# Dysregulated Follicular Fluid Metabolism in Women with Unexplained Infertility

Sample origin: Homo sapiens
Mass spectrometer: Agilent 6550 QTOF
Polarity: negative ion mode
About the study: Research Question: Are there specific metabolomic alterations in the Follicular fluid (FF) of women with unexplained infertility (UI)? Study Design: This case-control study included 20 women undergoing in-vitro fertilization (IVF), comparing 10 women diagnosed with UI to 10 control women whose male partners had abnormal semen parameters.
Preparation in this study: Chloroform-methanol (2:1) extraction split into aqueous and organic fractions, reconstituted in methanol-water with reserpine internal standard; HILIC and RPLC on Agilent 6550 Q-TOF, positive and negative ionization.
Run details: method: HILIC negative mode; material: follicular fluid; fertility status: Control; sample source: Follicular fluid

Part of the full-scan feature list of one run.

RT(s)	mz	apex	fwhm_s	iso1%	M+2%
506	385.939	4.0e2	7	-	-
508	650.868	5.4e2	43	-	-
508	164.926	5.0e2	49	-	-
508	197.042	2.9e2	14	-	-
509	347.072	9.1e2	13	-	-
509	498.915	7.3e2	46	-	-
511	520.908	9.6e2	48	-	-
511	110.984	5.4e2	26	-	-
512	174.039	9.5e2	34	-	-
512	121.030	5.2e2	39	-	-
512	265.031	4.0e2	17	-	-
513	163.003	5.2e2	40	-	-
513	178.822	3.8e2	26	-	-
513	162.982	3.4e2	18	-	-
515	133.014	5.7e2	82	-	-
515	101.060	3.9e2	20	-	-
521	249.964	7.2e2	52	-	-
521	170.944	6.2e2	23	-	-
523	170.986	5.0e2	19	-	-
524	277.180	6.1e2	46	-	-
527	291.008	5.4e2	47	-	-
527	186.999	5.3e2	19	-	-
529	180.971	6.8e2	27	-	-
532	193.087	4.8e2	22	-	-
534	220.986	4.6e2	19	-	-
534	290.874	3.8e2	14	-	-
535	180.989	1.1e3	30	-	-
535	288.876	7.4e2	17	-	-
535	209.003	3.3e2	20	-	-
536	177.020	6.2e2	22	-	-
538	226.978	8.3e2	57	-	-
538	166.995	4.6e2	58	-	-
538	220.808	4.5e2	30	-	-
538	194.079	3.7e2	16	-	-
541	127.003	5.3e2	22	-	-
541	170.986	4.8e2	20	-	-
541	308.998	3.5e2	11	-	-
542	171.018	5.0e2	9	-	-
542	244.984	4.6e2	10	-	-
544	113.023	4.9e2	19	-	-
546	125.023	7.7e2	12	-	-
546	137.023	3.3e2	16	-	-
547	259.815	1.1e3	46	-	-
547	127.040	5.3e2	29	-	-
547	184.876	5.0e2	28	-	-
548	362.943	5.7e2	14	-	-
549	174.037	9.0e2	15	-	-
549	190.997	5.8e2	12	-	-
549	170.944	4.2e2	19	-	-
549	111.009	3.9e2	12	-	-
549	121.030	3.7e2	13	-	-
551	128.997	5.0e2	53	-	-
551	153.868	4.1e2	33	-	-
553	172.989	7.3e2	21	-	-
553	218.987	4.9e2	25	-	-
553	196.984	4.1e2	30	-	-
553	187.002	3.8e2	11	-	-
553	146.024	3.4e2	15	-	-
557	178.823	3.2e2	11	-	-
558	204.988	1.0e3	11	-	-
559	283.264	6.9e2	81	-	-
559	171.019	6.8e2	24	-	-
559	125.024	5.7e2	15	-	-
559	220.846	4.8e2	9	-	-
559	194.987	3.7e2	7	-	-
559	199.002	3.4e2	8	-	-
563	162.018	6.1e2	25	-	-
563	170.990	4.1e2	13	-	-
563	217.849	3.6e2	13	-	-
565	163.002	8.3e2	62	-	-
565	200.802	6.1e2	11	-	-
565	127.003	5.3e2	24	-	-
565	144.992	4.9e2	27	-	-
566	128.011	5.5e2	36	-	-
570	204.981	1.0e3	17	-	-
570	341.003	3.2e2	11	-	-
571	230.986	6.9e2	49	-	-
571	196.986	5.6e2	11	-	-
571	114.987	4.9e2	29	-	-
572	203.799	7.2e2	167	-	-
572	323.014	3.2e2	15	-	-
574	200.805	8.8e2	15	-	-
574	632.203	8.6e2	36	-	-
574	224.996	6.1e2	37	-	-
574	113.024	5.5e2	16	-	-
574	164.926	4.1e2	27	-	-
576	247.001	5.1e2	17	-	-
576	236.992	5.1e2	16	-	-
576	216.808	4.6e2	29	-	-
576	247.025	4.4e2	15	-	-
576	137.023	3.4e2	21	-	-
577	218.989	6.7e2	40	-	-
577	291.010	5.7e2	22	-	-
577	178.824	4.6e2	21	-	-
577	146.988	4.6e2	24	-	-
577	167.022	3.6e2	4	-	-
578	177.019	5.4e2	29	-	-
578	244.986	5.0e2	5	-	-
578	341.004	4.2e2	7	-	-
578	176.045	3.3e2	10	-	-
